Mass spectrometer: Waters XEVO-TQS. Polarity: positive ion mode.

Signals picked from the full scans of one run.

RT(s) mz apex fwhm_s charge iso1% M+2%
427 459.839 9.4e6 11 - - -
428 326.626 9.1e6 18 - - -
429 253.069 1.2e7 147 - - -
429 162.097 1.1e7 163 - - -
429 709.862 1.1e7 20 - - -
429 752.106 9.1e6 7 - - -
430 251.149 1.2e7 137 - - -
430 178.550 1.1e7 17 - - -
430 161.713 1.0e7 26 - - -
430 513.737 8.9e6 14 - - -
431 686.947 8.5e6 5 - - -
432 710.310 1.1e7 25 - - -
432 402.483 1.0e7 17 - - -
432 446.013 9.2e6 5 - - -
432 325.921 9.0e6 23 - - -
433 487.749 1.1e7 17 - - -
433 609.753 9.1e6 17 - - -
434 446.141 8.6e6 6 - - -
434 798.447 8.6e6 8 - - -
435 180.663 1.1e7 19 - - -
435 270.162 1.1e7 7 - - -
435 798.767 9.8e6 17 - - -
436 268.370 1.1e7 28 - - -
436 331.555 9.9e6 11 - - -
437 161.969 1.2e7 152 - - -
437 751.722 1.2e7 173 - - -
437 250.509 1.1e7 117 - - -
437 401.843 9.8e6 35 - - -
437 754.090 8.7e6 5 - - -
438 751.530 1.2e7 161 - - -
438 253.133 1.1e7 128 - - -
439 709.798 1.2e7 117 - - -
440 666.464 8.8e6 15 - - -
441 666.016 1.2e7 149 - - -
441 752.170 9.9e6 39 - - -
441 306.012 9.2e6 11 - - -
441 268.434 9.0e6 15 - - -
442 752.042 1.1e7 58 - - -
442 751.850 1.1e7 130 - - -
442 798.703 9.8e6 15 - - -
442 832.114 9.4e6 15 - - -
442 750.378 8.8e6 20 - - -
442 253.197 8.5e6 17 - - -
442 798.959 7.7e6 7 - - -
443 622.554 8.3e6 6 - - -
445 578.516 9.8e6 6 - - -
446 665.760 9.7e6 10 - - -
446 754.026 8.9e6 4 - - -
447 610.265 9.0e6 11 - - -
448 610.137 1.0e7 15 - - -
449 752.234 9.0e6 21 - - -
449 145.131 9.0e6 13 - - -
449 144.747 8.4e6 6 - - -
450 798.447 9.8e6 7 - - -
450 578.580 8.9e6 18 - - -
450 754.346 7.4e6 13 - - -
451 252.621 1.1e7 133 - - -
451 252.557 1.1e7 128 - - -
451 753.962 9.0e6 12 - - -
451 798.639 9.0e6 25 - - -
453 798.575 1.0e7 26 - - -
453 144.875 9.3e6 5 - - -
453 666.528 8.0e6 6 - - -
454 251.085 1.2e7 137 - - -
454 752.106 9.6e6 16 - - -
454 515.850 8.4e6 6 - - -
455 250.765 1.2e7 157 - - -
455 250.573 1.2e7 144 - - -
457 118.369 1.2e7 106 - - -
458 487.749 1.0e7 11 - - -
458 710.502 8.8e6 18 - - -
458 331.555 8.0e6 14 - - -
460 162.161 1.1e7 141 - - -
460 144.811 9.0e6 7 - - -
461 267.730 1.0e7 39 - - -
461 610.073 9.1e6 16 - - -
463 270.034 8.1e6 13 - - -
463 683.362 8.0e6 8 - - -
464 326.626 8.3e6 16 - - -
465 609.945 9.1e6 44 - - -
465 797.999 8.6e6 8 - - -
465 144.875 8.4e6 6 - - -
465 145.003 8.2e6 21 - - -
466 181.239 9.4e6 12 - - -
467 180.983 9.8e6 87 - - -
467 145.067 9.3e6 37 - - -
467 240.586 9.1e6 12 - - -
468 754.218 1.1e7 108 - - -
468 446.461 9.3e6 11 - - -
469 798.127 9.7e6 93 - - -
469 181.175 9.1e6 18 - - -
469 268.370 8.0e6 5 - - -
470 180.855 1.0e7 28 - - -
471 179.318 1.1e7 34 - - -
471 609.753 1.0e7 40 - - -
471 181.047 9.9e6 25 - - -
471 610.073 8.2e6 7 - - -
471 515.786 8.0e6 6 - - -
471 180.791 7.3e6 7 - - -
472 180.919 9.2e6 25 - - -
473 754.410 9.3e6 79 - - -
474 161.649 9.5e6 87 - - -
475 761.003 8.0e6 6 - - -
476 798.511 8.8e6 77 - - -
476 358.313 7.6e6 10 - - -
476 490.565 7.1e6 11 - - -
477 754.090 1.1e7 107 - - -
477 754.346 9.9e6 89 - - -
477 622.618 8.5e6 64 - - -
478 533.709 1.1e7 106 - - -
478 401.843 1.0e7 75 - - -
478 162.289 7.9e6 22 - - -
478 610.201 7.4e6 6 - - -
479 145.003 8.9e6 67 - - -
479 710.566 8.7e6 31 - - -
480 446.397 1.2e7 80 - - -
480 489.733 1.0e7 119 - - -
480 250.445 8.2e6 10 - - -
483 445.885 1.1e7 109 - - -
483 798.319 1.0e7 93 - - -
483 181.175 8.1e6 8 - - -
483 752.170 7.7e6 6 - - -
484 181.111 8.9e6 35 - - -
485 666.528 1.0e7 85 - - -
486 534.541 1.1e7 110 - - -
486 622.554 1.1e7 98 - - -
486 253.197 8.5e6 24 - - -
486 144.747 7.2e6 6 - - -
487 710.438 1.1e7 104 - - -
487 610.137 9.5e6 23 - - -
487 144.683 8.0e6 42 - - -
487 161.584 7.2e6 7 - - -
490 710.502 1.0e7 75 - - -
490 362.730 7.9e6 6 - - -
491 145.067 8.8e6 13 - - -
491 752.170 8.3e6 7 - - -
491 752.042 7.8e6 19 - - -
492 710.310 1.2e7 111 - - -
493 621.658 8.2e6 19 - - -
493 709.669 7.4e6 14 - - -
494 709.862 1.2e7 105 - - -
494 710.630 8.4e6 7 - - -
494 268.370 8.2e6 10 - - -
494 752.106 8.0e6 17 - - -
495 490.437 1.1e7 119 - - -
495 753.770 8.0e6 53 - - -
496 754.154 1.1e7 114 - - -
496 797.807 8.5e6 17 - - -
496 760.299 8.5e6 10 - - -
497 144.619 6.7e6 10 - - -
498 144.811 7.7e6 10 - - -
500 709.733 9.3e6 84 - - -
500 253.197 8.1e6 16 - - -
500 754.602 7.3e6 13 - - -
500 754.538 6.7e6 5 - - -
501 149.676 1.0e7 73 - - -
501 150.381 9.2e6 63 - - -
501 798.575 7.9e6 8 - - -
501 252.493 7.8e6 22 - - -
502 117.665 1.1e7 70 - - -
503 798.063 1.0e7 99 - - -
503 490.501 9.9e6 94 - - -
503 753.898 8.9e6 65 - - -
503 445.693 7.9e6 4 - - -
504 180.919 9.7e6 46 - - -
504 710.630 8.2e6 26 - - -
504 358.057 7.8e6 15 - - -
504 609.817 7.4e6 7 - - -
505 446.333 1.1e7 99 - - -
505 666.464 1.1e7 93 - - -
505 490.565 8.3e6 42 - - -
505 487.621 7.2e6 7 - - -
506 754.474 8.7e6 60 - - -
506 710.694 6.6e6 18 - - -
507 358.377 8.3e6 25 - - -
507 513.801 7.4e6 11 - - -
507 358.313 7.3e6 8 - - -
508 622.490 1.2e7 115 - - -
508 445.949 1.1e7 112 - - -
508 753.962 1.0e7 80 - - -
508 609.881 6.4e6 8 - - -
508 388.592 6.1e6 6 - - -
509 401.779 8.0e6 51 - - -
509 710.758 7.7e6 10 - - -
509 387.888 7.3e6 6 - - -
509 120.994 7.1e6 14 - - -
509 358.185 6.7e6 7 - - -
510 665.824 1.2e7 117 - - -
510 577.748 1.2e7 125 - - -
510 686.179 7.6e6 11 - - -
510 251.213 6.8e6 23 - - -
510 490.629 6.7e6 10 - - -
511 710.118 1.2e7 160 - - -
511 797.999 1.1e7 61 - - -
511 797.935 8.7e6 69 - - -
511 754.538 8.5e6 36 - - -
511 760.107 8.1e6 14 - - -
511 149.612 7.4e6 12 - - -
512 445.693 9.1e6 30 - - -
512 753.834 9.1e6 83 - - -
512 666.656 7.2e6 42 - - -
512 685.475 6.6e6 12 - - -
513 710.054 1.2e7 192 - - -
513 751.978 9.2e6 41 - - -
513 685.539 6.7e6 11 - - -
515 665.760 1.1e7 91 - - -
515 665.696 9.6e6 68 - - -
515 487.365 7.1e6 10 - - -
515 402.548 6.5e6 6 - - -
516 710.374 1.2e7 123 - - -
516 446.205 1.2e7 119 - - -
516 621.722 1.1e7 110 - - -
516 445.757 9.6e6 65 - - -
516 326.113 9.3e6 6 - - -
516 666.784 5.6e6 12 - - -
518 149.740 1.2e7 107 - - -
518 358.249 7.6e6 25 - - -
518 180.663 7.4e6 25 - - -
518 798.639 7.4e6 25 - - -
518 758.507 5.8e6 6 - - -
519 149.868 1.2e7 109 - - -
519 161.777 1.1e7 133 - - -
519 754.282 1.1e7 94 - - -
519 577.684 1.0e7 93 - - -
520 446.141 1.1e7 111 - - -
520 798.575 7.9e6 34 - - -
520 577.620 7.0e6 32 - - -
520 685.283 7.0e6 7 - - -
520 685.731 6.1e6 5 - - -
521 180.855 7.5e6 25 - - -
521 253.197 7.2e6 21 - - -
522 798.191 1.0e7 91 - - -
522 759.211 6.1e6 10 - - -
522 754.602 6.1e6 17 - - -
523 622.746 6.5e6 16 - - -
524 797.871 9.4e6 63 - - -
524 622.682 7.5e6 16 - - -
524 798.703 6.1e6 8 - - -
524 752.234 5.8e6 6 - - -
525 489.797 1.2e7 139 - - -
525 686.179 6.4e6 8 - - -
526 326.626 6.4e6 12 - - -
527 445.821 1.1e7 86 - - -
527 666.592 1.0e7 63 - - -
527 798.255 9.4e6 42 - - -
527 578.836 5.8e6 13 - - -
528 162.289 7.2e6 37 - - -
528 163.889 6.4e6 8 - - -
528 515.018 6.4e6 7 - - -
529 144.875 7.4e6 16 - - -
529 515.210 6.4e6 4 - - -
530 758.763 7.5e6 10 - - -
531 797.743 7.8e6 25 - - -
531 752.170 7.2e6 8 - - -
531 446.525 7.1e6 24 - - -
531 117.601 6.1e6 8 - - -
532 797.807 8.8e6 22 - - -
532 145.131 8.2e6 15 - - -
532 753.706 6.5e6 28 - - -
533 162.225 1.1e7 122 - - -
533 710.566 7.9e6 47 - - -
533 326.113 6.6e6 5 - - -
534 534.605 8.7e6 51 - - -
534 752.042 7.8e6 15 - - -
534 710.694 7.5e6 7 - - -
534 331.555 7.0e6 12 - - -
537 180.855 1.1e7 12 - - -
537 446.461 8.8e6 54 - - -
538 180.791 9.1e6 40 - - -
538 180.663 6.6e6 11 - - -
539 144.619 6.3e6 11 - - -
540 446.013 1.2e7 107 - - -
541 754.026 1.1e7 94 - - -
541 269.842 8.5e6 30 - - -
542 709.669 7.6e6 34 - - -
543 179.318 1.1e7 57 - - -
544 578.580 9.8e6 75 - - -
544 269.970 8.0e6 23 - - -
545 161.713 1.0e7 101 - - -
545 181.047 8.8e6 60 - - -
548 387.824 1.1e7 11 - - -
549 751.658 9.0e6 71 - - -
550 178.614 1.2e7 101 - - -
550 269.714 9.9e6 13 - - -
551 326.113 9.5e6 12 - - -
551 362.730 9.2e6 50 - - -
552 612.377 1.2e7 7 - - -
552 612.441 1.2e7 4 - - -
554 388.592 1.2e7 21 - - -
554 326.369 1.0e7 48 - - -
556 252.813 1.2e7 143 - - -
583 387.824 1.2e7 11 - - -
594 834.674 9.9e6 8 - - -
598 834.546 1.2e7 8 - - -
598 613.017 1.1e7 11 - - -
599 687.459 1.2e7 25 - - -
599 402.291 1.2e7 8 - - -
600 761.323 1.1e7 10 - - -
602 799.663 1.1e7 8 - - -
605 799.599 1.2e7 25 - - -
606 613.145 1.2e7 13 - - -
607 834.610 1.2e7 11 - - -
611 799.279 1.2e7 6 - - -
611 799.535 1.1e7 21 - - -
612 536.653 1.2e7 14 - - -
612 834.738 1.0e7 11 - - -
614 834.674 1.1e7 10 - - -
616 799.215 1.2e7 25 - - -
616 516.618 1.2e7 8 - - -
616 761.259 1.2e7 13 - - -
620 459.967 1.2e7 6 - - -
620 750.570 1.1e7 13 - - -
622 401.907 1.2e7 30 - - -
623 91.031 1.1e7 7 - - -
627 710.118 1.1e7 11 - - -
629 538.061 1.2e7 12 - - -
630 834.482 1.1e7 15 - - -
630 537.934 1.1e7 16 - - -
630 709.925 1.1e7 6 - - -
635 267.858 1.2e7 44 - - -
635 570.003 1.2e7 10 - - -
636 798.575 1.2e7 25 - - -
637 613.209 1.1e7 7 - - -
640 798.703 1.2e7 10 - - -
648 460.159 1.1e7 14 - - -
650 538.061 1.2e7 11 - - -
652 325.857 1.1e7 14 - - -
654 362.794 1.1e7 6 - - -
655 516.618 1.2e7 34 - - -
656 331.555 1.2e7 13 - - -
657 834.354 1.1e7 12 - - -
658 799.151 1.1e7 5 - - -
661 709.862 1.1e7 16 - - -
663 831.410 1.1e7 7 - - -
664 613.209 1.2e7 5 - - -
665 91.223 1.2e7 28 - - -
667 460.352 1.2e7 11 - - -
667 401.907 1.2e7 28 - - -
668 537.805 1.2e7 11 - - -
668 460.287 1.2e7 31 - - -
668 460.480 1.1e7 14 - - -
669 537.485 1.1e7 18 - - -
670 798.639 1.1e7 7 - - -
670 799.215 1.1e7 10 - - -
674 487.877 1.2e7 101 - - -
676 537.357 1.2e7 40 - - -
676 570.131 1.1e7 7 - - -
677 90.839 1.2e7 14 - - -
677 798.575 1.1e7 5 - - -
683 799.087 1.2e7 21 - - -
683 402.548 1.1e7 31 - - -
683 570.643 1.1e7 10 - - -
683 570.707 1.0e7 7 - - -
685 798.831 1.2e7 70 - - -
685 460.159 1.2e7 7 - - -
685 90.903 1.1e7 10 - - -
686 760.683 1.1e7 10 - - -
686 460.031 1.1e7 8 - - -
688 760.811 1.1e7 17 - - -
690 537.869 1.1e7 10 - - -
690 331.555 1.1e7 6 - - -
691 798.895 1.2e7 63 - - -
691 570.643 1.1e7 25 - - -
691 537.613 1.1e7 20 - - -
693 834.162 1.2e7 21 - - -
693 538.126 1.2e7 25 - - -
694 537.998 1.1e7 15 - - -
694 91.223 1.1e7 11 - - -
695 613.017 1.2e7 10 - - -
700 90.839 1.2e7 10 - - -
700 460.352 1.1e7 29 - - -
701 90.967 1.0e7 10 - - -
702 537.742 1.2e7 18 - - -
702 834.226 1.2e7 10 - - -
702 460.480 1.2e7 10 - - -
702 750.570 1.2e7 24 - - -
702 831.410 1.1e7 11 - - -
703 798.959 1.2e7 59 - - -
703 460.223 1.2e7 22 - - -
703 90.775 1.1e7 17 - - -
704 799.151 1.2e7 41 - - -
704 305.756 1.1e7 11 - - -
707 799.215 1.1e7 5 - - -
707 334.884 9.9e6 8 - - -
709 537.934 1.1e7 11 - - -
710 401.907 1.1e7 13 - - -
710 537.485 9.8e6 8 - - -
711 750.634 1.1e7 48 - - -
711 387.760 1.1e7 5 - - -
711 798.639 1.1e7 48 - - -
713 537.613 1.1e7 6 - - -
713 90.839 9.9e6 11 - - -
714 538.126 1.1e7 7 - - -
716 612.697 1.1e7 20 - - -
718 516.682 1.1e7 35 - - -
719 613.209 1.0e7 6 - - -
720 750.570 1.2e7 4 - - -
721 460.480 1.0e7 16 - - -
722 401.907 1.1e7 6 - - -
722 537.677 1.0e7 15 - - -
